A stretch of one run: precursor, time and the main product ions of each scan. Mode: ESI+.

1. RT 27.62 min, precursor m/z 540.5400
high (40-100%)	256.2560 311.3079 523.2689
mid (10-40%)	497.1903 522.2010
low (0-10%)	365.2520 469.2454 479.1758 481.1624 494.0923 495.3026 496.4181 499.1108 504.0626 505.1477 512.2095 513.1091

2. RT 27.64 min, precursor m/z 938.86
high (40-100%)	417.1086 878.6339 920.2307
mid (10-40%)	347.1673 458.4295 466.4674 472.1357 612.4745 623.2207 684.2949 696.5525 697.3943 776.4158 779.8721 836.4836 858.3518 894.2644 921.2720

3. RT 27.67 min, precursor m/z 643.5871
high (40-100%)	599.3579 625.2077
mid (10-40%)	281.2928 311.0011 340.9621 373.2950 468.3513 498.1690 515.3372 555.0045 556.3887 563.2667 585.5952 597.3577 600.2860 607.2833 613.9109 626.0607

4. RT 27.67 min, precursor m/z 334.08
high (40-100%)	334.0831
low (0-10%)	247.2654 272.1181 274.1645 275.0951 276.1474 288.0619 289.1387 290.0490 292.1038 293.0549 298.1374 302.0773 305.1387 306.2149 315.2313 316.1302 317.2030

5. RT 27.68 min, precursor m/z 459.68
high (40-100%)	441.2115 442.1624
mid (10-40%)	357.0963 391.0529 397.1711 399.2743 401.1346 413.1735 414.1035 415.1494 416.2319 417.2843 431.1507
low (0-10%)	299.1912 368.1778 418.3455 424.2060 427.2686

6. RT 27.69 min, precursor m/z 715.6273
high (40-100%)	313.1357 657.2814 669.2078 671.0959 679.4044 688.1434 697.0546 697.6132
mid (10-40%)	304.9973 357.2258 459.2296 477.2253 647.8541 656.2046 672.1337 673.1903 685.3106 698.2072

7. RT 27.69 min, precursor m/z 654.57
high (40-100%)	383.2556 611.1227 636.3284 637.1238
mid (10-40%)	285.2933 384.3062 389.3131 402.1735 467.4388 527.0731 527.8125 551.2797 583.1879 596.0995 608.0847 610.3502 616.3373 618.3617

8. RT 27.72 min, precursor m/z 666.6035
high (40-100%)	410.1562 506.2711 605.4332 622.4154 648.3054 649.3210
mid (10-40%)	399.2139 409.2635 435.2493 459.6826 477.7149 492.1833 539.3262 608.9904 625.3693 630.0532 630.9177 637.1297

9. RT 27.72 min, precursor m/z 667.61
high (40-100%)	649.2301
mid (10-40%)	333.1924 399.2277 401.3381 427.3981 443.2543 493.2459 503.2695 507.2952 532.1834 539.3906 549.1893 605.0782 621.1721 623.2114 624.1305 650.3047 658.4887

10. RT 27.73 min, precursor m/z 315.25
high (40-100%)	241.0043
mid (10-40%)	185.0410 258.9430 269.1466 287.0440 297.0905 298.1620
low (0-10%)	255.0120 270.1367 271.1593 272.2566 273.1208 300.1234

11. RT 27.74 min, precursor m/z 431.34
high (40-100%)	413.2643
mid (10-40%)	362.8570 387.1069 414.1974
low (0-10%)	369.1620 371.2524 372.1310 373.0456 385.0931 386.1967 388.2352 395.1322 403.2562

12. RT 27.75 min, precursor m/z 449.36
high (40-100%)	431.1269 432.3354
mid (10-40%)	367.1645 381.0761 389.2005 390.1690 391.3376 403.1283 404.1875 405.0908 406.0710 407.2760 408.2294 413.2099 414.0253 421.1261
low (0-10%)	309.0421 387.1063

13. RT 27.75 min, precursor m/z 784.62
high (40-100%)	765.9080 766.4382
mid (10-40%)	288.1901 289.2496 437.0699 443.0121 450.5092 452.9912 481.5725 628.1578 670.4879 680.6035 699.3169 699.8778 722.3623 747.0101 748.4797 767.0900

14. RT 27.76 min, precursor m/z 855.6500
high (40-100%)	425.0634 727.1163 783.4430 808.9444 811.5446 836.9183 837.5225
mid (10-40%)	443.1637 478.9501 492.1428 521.4333 550.3090 595.3633 669.2902 718.6240 795.3649 810.9449 819.2994

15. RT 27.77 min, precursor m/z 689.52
high (40-100%)	671.3102
mid (10-40%)	286.1176 375.2090 399.1846 484.3128 531.3535 561.3715 562.4465 569.2354 574.1752 621.0054 627.2318 644.0656 645.3115 646.2209 652.9198 654.4977 672.1349

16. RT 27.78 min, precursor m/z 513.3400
high (40-100%)	469.1934 495.2465
mid (10-40%)	295.2032 415.1039 439.2978 441.2254 442.3232 445.1704 451.2660 453.1123 466.8139 477.3345 478.1194 485.3707 486.3326 496.2194 498.1184 513.3365

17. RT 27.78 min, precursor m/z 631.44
high (40-100%)	612.7788 613.4724
mid (10-40%)	337.1198 371.3213 375.2296 376.2174 397.2322 467.3124 503.2229 545.4377 557.2372 572.1157 574.2957 585.1340 587.3647 588.0636 595.2608 614.3123

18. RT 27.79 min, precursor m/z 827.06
high (40-100%)	766.5603 791.0026 808.1077 809.2753
mid (10-40%)	395.2616 433.0259 442.2855 455.9956 459.0112 569.3173 590.0820 654.3306 667.1252 699.3035 745.2457 767.5273 795.3599 798.5969

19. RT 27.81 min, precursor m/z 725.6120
high (40-100%)	431.1236 431.9683 708.2737 709.3698
mid (10-40%)	376.1459 413.1987 423.3632 438.0426 445.1353 449.1575 474.4618 519.1891 532.9971 590.9452 599.1971 682.3355 683.2391 691.0051

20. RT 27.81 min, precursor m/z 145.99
high (40-100%)	85.8908 125.0381 128.1179
mid (10-40%)	99.8681 102.1068 110.0819 117.1003 119.0169 121.9238 123.1469 131.0644 136.9782
low (0-10%)	87.0393 118.0307

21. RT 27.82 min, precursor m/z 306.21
high (40-100%)	288.1690
mid (10-40%)	246.1129 247.1789 260.1123 261.1541 262.1461 278.1895 287.1339 289.1998
low (0-10%)	205.0453 232.0123 244.0455 248.1352 263.1202 264.0911 265.0243 270.2503 279.1567

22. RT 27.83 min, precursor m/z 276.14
high (40-100%)	258.0508
mid (10-40%)	190.1626 216.1101 217.1149 230.1151 231.2238 232.1458 234.1640 248.0394 259.0533
low (0-10%)	202.0803 204.0867 211.9526 218.2309 233.2072 240.1374 244.1383 261.2425

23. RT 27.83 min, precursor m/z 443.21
high (40-100%)	363.2462 425.2069
mid (10-40%)	323.2642 357.0443 364.3437 375.1138 383.1500 384.1878 385.1695 397.0576 398.3128 399.1807 400.1161 407.0464 415.1405 424.2195 426.1469
low (0-10%)	315.0564

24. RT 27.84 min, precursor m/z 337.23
high (40-100%)	319.1343
mid (10-40%)	277.1313 278.1582 279.0344 291.1052 293.0665 295.1426 309.1338 320.0720
low (0-10%)	233.0275 248.1935 263.1339 266.1417 275.0012 294.1137 296.1700 307.0971 310.2003

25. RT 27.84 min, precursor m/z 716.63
high (40-100%)	589.2600 673.1125 698.2445 699.2707
mid (10-40%)	359.1564 444.2277 453.4084 457.0780 515.1020 538.1882 588.3208 641.3311 647.6606 659.5137 669.9036 671.3301 676.3247 687.5379

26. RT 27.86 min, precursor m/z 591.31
high (40-100%)	547.3539 573.2731
mid (10-40%)	523.0761 531.2554 545.0763 548.2829 549.3044 563.4213 572.4188 574.2817
low (0-10%)	219.1173 463.2772 477.2786 520.3513 529.3805 532.1422 553.0770 555.3391

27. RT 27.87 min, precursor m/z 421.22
high (40-100%)	341.2315 403.2017
mid (10-40%)	375.1232 377.2806 404.2235
low (0-10%)	321.0392 359.2126 361.2053 362.3611 378.2343 385.0371 393.2825 402.3561

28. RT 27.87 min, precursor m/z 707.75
high (40-100%)	369.1456 661.1491 689.3586 690.2927
mid (10-40%)	319.3506 343.1033 373.2717 435.3172 545.2081 576.2197 579.4083 587.2002 603.3783 619.3753 663.1093 671.4668 676.5267 677.3544

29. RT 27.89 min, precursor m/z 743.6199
high (40-100%)	725.3394
mid (10-40%)	336.1540 371.2847 392.3998 489.4520 549.7228 607.8123 681.4675 697.3063 700.5146 726.4354
low (0-10%)	311.1199 428.7036 447.2442 497.0938 579.4448 646.2534 698.8780

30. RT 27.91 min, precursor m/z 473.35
high (40-100%)	413.2706 431.2226
mid (10-40%)	411.2466 430.2361 455.2298 456.3432
low (0-10%)	319.2200 345.3192 405.1551 415.2126 427.2136 429.1786 437.1343 445.2459 454.2593

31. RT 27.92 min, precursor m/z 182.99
high (40-100%)	141.8638
mid (10-40%)	164.9478
low (0-10%)	100.9002 123.9743 138.0413 138.9926 140.0020 141.0104 154.9753 164.0913 166.1095

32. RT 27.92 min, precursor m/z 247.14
high (40-100%)	229.1224
mid (10-40%)	124.0476 188.1467 203.1089 204.1431 205.0594 216.0901 219.0461 230.1428
low (0-10%)	161.9584 174.0836 187.1081 189.1152 190.1026 201.0404 202.1155 206.0225 232.0967

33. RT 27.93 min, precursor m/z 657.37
high (40-100%)	613.2601 639.2675 640.3275
mid (10-40%)	339.1359 375.1437 393.1635 403.2690 453.3047 529.4203 545.4229 561.1765 586.1528 595.1776 610.5270 611.2089 614.3179 621.2682 626.0623

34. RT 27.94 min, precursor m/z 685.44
high (40-100%)	638.8177 639.5629 649.1327 667.2614 685.4454
mid (10-40%)	325.2258 333.3988 353.4221 363.1168 369.2985 523.5450 555.1553 557.5070 558.2310 627.6971 641.5002 666.7121 668.9949

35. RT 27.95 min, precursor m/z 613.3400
high (40-100%)	613.3412
mid (10-40%)	595.2236
low (0-10%)	485.2777 511.3563 525.3262 543.4819 551.1595 553.2281 555.2857 566.7208 569.0235 570.0761 577.2466 577.7519 583.3618 585.0823 594.1909 596.1874

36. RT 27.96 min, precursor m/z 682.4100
high (40-100%)	663.4977 664.3237
mid (10-40%)	252.1548 334.0777 344.3140 403.1613 493.4131 521.8071 569.2393 593.2314 597.1096 620.3140 622.2378 635.9356 638.5177 639.4053 646.1957 665.3367

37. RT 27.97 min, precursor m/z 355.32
high (40-100%)	313.1878 314.1465
mid (10-40%)	295.2386 331.1082 332.1085
low (0-10%)	296.1667 337.2221

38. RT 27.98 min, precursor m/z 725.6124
high (40-100%)	431.1100
mid (10-40%)	278.1290 445.0728 469.3221 665.0695 689.2969 707.3752 708.1533
low (0-10%)	429.1312 442.8564 449.1090 473.1826 597.1174 645.4219 679.1562 683.3210 693.3327 708.8146

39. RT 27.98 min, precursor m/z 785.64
high (40-100%)	683.2521 743.4412 767.3016
mid (10-40%)	343.1586 345.1083 364.2799 447.4890 463.0257 483.3409 489.3318 533.0656 595.3378 639.2735 657.1190 703.1442 706.3638 725.2222 749.1752

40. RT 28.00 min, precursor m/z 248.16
high (40-100%)	230.0993
mid (10-40%)	188.1783 189.0768 190.1085 202.0968 203.0496 204.0998 204.9791 206.0730 207.1032 220.1360 231.1352
low (0-10%)	161.1039 164.0363 175.0872 178.0971 192.0780 233.1686

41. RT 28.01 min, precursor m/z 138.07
high (40-100%)	95.8939 96.8873 109.9923 121.0468
mid (10-40%)	111.0304 120.0088
low (0-10%)	82.9472 94.8792 108.9400 124.0928

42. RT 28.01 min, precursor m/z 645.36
high (40-100%)	645.3669
mid (10-40%)	627.2256
low (0-10%)	332.9769 424.1243 452.4670 517.1386 574.2233 577.1331 585.2195 599.2118 600.2924 601.1792 602.2383 609.0305 613.4133 617.4200 626.4626 628.1818

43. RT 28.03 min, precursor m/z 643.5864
high (40-100%)	599.1722 625.2562
mid (10-40%)	302.2545 409.3010 485.1664 515.3248 561.1400 586.9706 597.1774 600.3022 607.3836 615.2110 616.0945 626.2671
low (0-10%)	355.3543 432.3304 584.3732 627.4509

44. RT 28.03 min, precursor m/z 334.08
high (40-100%)	334.0757
low (0-10%)	260.0872 271.0952 272.0849 273.9936 275.1692 287.1996 288.0427 289.1682 290.1299 291.2060 292.1476 298.1918 305.1923 306.1501 315.1331 316.1548 317.0634

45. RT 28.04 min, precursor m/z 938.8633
high (40-100%)	417.1558 870.3286
mid (10-40%)	427.2564 431.1191 433.3645 445.1215 471.8348 531.2192 613.5191 651.1137 661.9279 736.0907 741.4899 820.1696 892.1096 920.1196
low (0-10%)	347.2547 594.3801

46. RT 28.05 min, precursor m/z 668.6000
high (40-100%)	540.9330 623.4451 625.2635 650.1987 650.7152 651.3286
mid (10-40%)	247.0073 311.3524 387.1300 469.9513 483.2458 538.1550 567.2803 609.8076 624.3021 633.0739 641.1041 651.8903

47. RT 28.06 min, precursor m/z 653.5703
high (40-100%)	383.1379 384.3357 610.4468 635.8594 636.5551 637.4801
mid (10-40%)	201.0820 214.9796 333.2915 355.2033 372.1285 385.0178 389.2613 401.2437 517.7591 592.4447 607.8339 619.1088

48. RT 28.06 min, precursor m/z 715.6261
high (40-100%)	587.3972 671.2620 697.3949
mid (10-40%)	313.1970 347.2722 385.3092 403.1905 457.3427 514.3920 595.3264 631.5331 639.1102 653.8125 657.3617 662.2189 668.7772 672.1845 679.2809

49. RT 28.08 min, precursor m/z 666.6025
high (40-100%)	530.0889 607.3368 620.0848 648.2481 649.2468
mid (10-40%)	318.1721 503.3174 506.9366 532.4152 593.5203 603.6180 608.2181 611.3320 620.9974 623.1520 631.6179 643.2175 645.6805

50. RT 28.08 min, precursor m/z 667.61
high (40-100%)	623.2626 631.2282 649.2518 650.3345
mid (10-40%)	323.0587 331.2216 395.2411 397.3207 415.1665 434.3063 521.3461 529.5113 539.4125 577.0981 588.2313 620.8159 621.6792 639.2377

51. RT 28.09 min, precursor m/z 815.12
high (40-100%)	617.8347 624.9999 686.9882 786.0721 796.3724 797.0421
mid (10-40%)	333.1862 443.2931 491.3592 519.3381 523.1852 532.1249 536.3911 624.4157 686.4084 727.4324 779.2858 797.6137

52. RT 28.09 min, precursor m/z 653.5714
high (40-100%)	369.0786 383.2399 635.2584 636.2485
mid (10-40%)	259.1942 389.2924 401.3203 463.3434 479.2316 521.3706 525.4154 593.1705 595.2758 609.2880 609.9239 617.5353 625.0685 634.7387

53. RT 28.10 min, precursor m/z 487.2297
high (40-100%)	367.2807
mid (10-40%)	368.2513 407.2466 468.2001 469.1598
low (0-10%)	399.3703 408.3260 419.2080 428.1291 441.2017 442.1932 443.2720 470.2437

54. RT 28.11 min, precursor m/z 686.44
high (40-100%)	667.6011 668.3698 669.4141
mid (10-40%)	385.3673 446.9504 498.5159 510.4050 559.5126 567.1190 618.3076 624.6581 639.9573 640.9578 641.8858 645.0579 650.5275 655.4895 670.2582

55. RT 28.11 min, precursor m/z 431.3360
high (40-100%)	413.2054
mid (10-40%)	362.7488 387.2168 414.2930
low (0-10%)	311.3628 343.1247 369.1747 371.3153 372.1594 372.7240 373.2878 385.2230 386.2118 388.2189 389.1729 403.2704 404.2291

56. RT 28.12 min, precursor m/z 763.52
high (40-100%)	745.5677 746.3486
mid (10-40%)	383.1725 415.1669 416.0072 471.3491 524.2262 553.3765 589.4925 591.3679 649.3050 655.0706 700.9810 705.3994 719.3372 720.0912 727.3649 734.6627

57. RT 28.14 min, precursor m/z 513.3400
high (40-100%)	441.2714 495.2010 496.1358
mid (10-40%)	368.2707 385.2204 425.3372 428.1705 442.2226 451.2011 452.2213 454.2267 455.1782 469.1661 470.2316 478.2315 485.0613 486.1864
low (0-10%)	453.1171

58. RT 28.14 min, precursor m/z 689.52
high (40-100%)	533.3230 561.4671 645.1846 671.4250 672.2989
mid (10-40%)	393.3479 416.3446 459.2005 485.2518 503.9196 535.8900 547.2837 581.1494 621.1179 627.4821 645.8922 659.2684 670.6878

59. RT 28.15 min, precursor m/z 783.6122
high (40-100%)	766.4069
mid (10-40%)	420.3135 421.3055 428.2374 444.1608 454.3590 483.9754 495.2255 509.2826 626.3016 648.5752 656.1639 657.3044 666.3765 737.7928 765.4144 767.0655
low (0-10%)	405.3618

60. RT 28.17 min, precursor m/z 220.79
high (40-100%)	202.0795 203.0606
mid (10-40%)	150.0989 161.9907 163.0433 164.0374 175.0652 176.1032 177.0287 178.0966 178.9930 192.0589 193.1259 204.0212 205.1833
low (0-10%)	161.1243 174.0011 180.0545

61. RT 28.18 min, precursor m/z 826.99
high (40-100%)	278.3394 571.0739 636.3427 699.4166 782.2014 808.4535
mid (10-40%)	460.2861 475.9814 494.2207 598.6733 682.5427 710.9604 722.5710 758.4103 767.8394 781.5557 796.7003 809.2747

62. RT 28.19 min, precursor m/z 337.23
high (40-100%)	319.1270 320.1012
mid (10-40%)	278.0762 291.2380 292.1613 293.2686 294.1009 295.1136 296.0979 301.0411 309.1090 310.1653
low (0-10%)	249.9754 264.1235 275.1474 276.1568 277.1466 305.2652

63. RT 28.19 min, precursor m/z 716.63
high (40-100%)	698.3740 699.4705
mid (10-40%)	320.0168 361.3178 447.1524 518.1581 540.2582 569.3137 578.4586 588.3123 589.4059 612.7960 636.2169 658.4914 659.3374 672.0563 681.1498 697.4021

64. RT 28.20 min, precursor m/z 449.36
high (40-100%)	431.1101 432.2551
mid (10-40%)	309.3237 377.0921 389.2482 390.9402 403.3277 404.1718 405.1898 406.2606 413.2475 421.2312
low (0-10%)	317.2247 390.0750 392.1979 407.4523 408.0062 417.4335

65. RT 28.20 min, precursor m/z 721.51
high (40-100%)	584.7369 653.4142 661.1495 677.2751 685.1671 702.6365 703.2561 704.3220
mid (10-40%)	375.1524 387.2000 487.2673 491.5030 549.4106 593.4221 641.3369 649.3755 652.1263 654.3487

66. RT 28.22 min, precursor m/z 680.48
high (40-100%)	341.1621 379.1981 403.2700 636.2723 637.4427 652.3204 661.5876 662.1656 663.3275
mid (10-40%)	213.1010 388.3616 521.3058 580.5419 619.2411 634.2817 644.6172 662.7199 670.9277

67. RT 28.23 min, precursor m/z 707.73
high (40-100%)	689.3246
mid (10-40%)	323.9566 363.1053 377.1219 465.4810 501.4892 548.5583 561.1202 605.5681 646.2225 661.6416 662.3651 663.2895 664.2296 670.9788 679.3200 690.4651 693.8721

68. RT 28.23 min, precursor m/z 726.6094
high (40-100%)	431.0747 432.1173 708.3936
mid (10-40%)	247.2159 446.4438 474.2621 477.1863 496.1640 526.3661 546.3906 598.4866 599.3473 611.3922 647.2473 654.4460 681.5405 688.8422 709.2120

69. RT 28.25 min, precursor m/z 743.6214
high (40-100%)	685.3049 697.3113 725.4182
mid (10-40%)	321.0967 377.2990 383.1591 391.2729 416.2353 489.2606 491.2214 571.2712 580.1384 607.2867 615.4786 616.2933 656.2139 699.4427 726.3476

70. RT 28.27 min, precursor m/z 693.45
high (40-100%)	437.2390 505.2964
mid (10-40%)	675.3184
low (0-10%)	211.0400 227.0663 333.0620 367.2457 509.2248 553.8525 565.0941 565.9720 621.2596 633.3368 635.4796 637.3634 646.9681 658.5725 674.6875

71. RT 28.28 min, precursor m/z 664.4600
high (40-100%)	608.2470
mid (10-40%)	551.2026 552.1901 607.2812
low (0-10%)	495.1760 636.1940 646.1734

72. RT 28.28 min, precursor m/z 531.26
high (40-100%)	411.2889
mid (10-40%)	412.3265 451.2729 485.2325 487.1802 512.2780 513.3396 514.3068
low (0-10%)	443.1219 452.3396 463.2112 469.4120 473.1349 486.2032 488.2091 495.1867 502.5765

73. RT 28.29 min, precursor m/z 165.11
high (40-100%)	124.0131 147.9622
mid (10-40%)	82.9724 122.0890 122.8711 137.0616 138.1003 147.0507
low (0-10%)	107.0367 108.9080 119.9544

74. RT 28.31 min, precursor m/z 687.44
high (40-100%)	651.1566 668.4289 669.3387
mid (10-40%)	333.2371 430.4701 514.2698 533.0054 551.3547 559.4454 560.3547 600.4932 619.0880 627.5015 628.4014 641.1695 643.2360 643.7744 652.9364

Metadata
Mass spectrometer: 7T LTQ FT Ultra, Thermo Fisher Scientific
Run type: pooled QC
Method: reverse phase LC, positive ESI, FT-ICR
Data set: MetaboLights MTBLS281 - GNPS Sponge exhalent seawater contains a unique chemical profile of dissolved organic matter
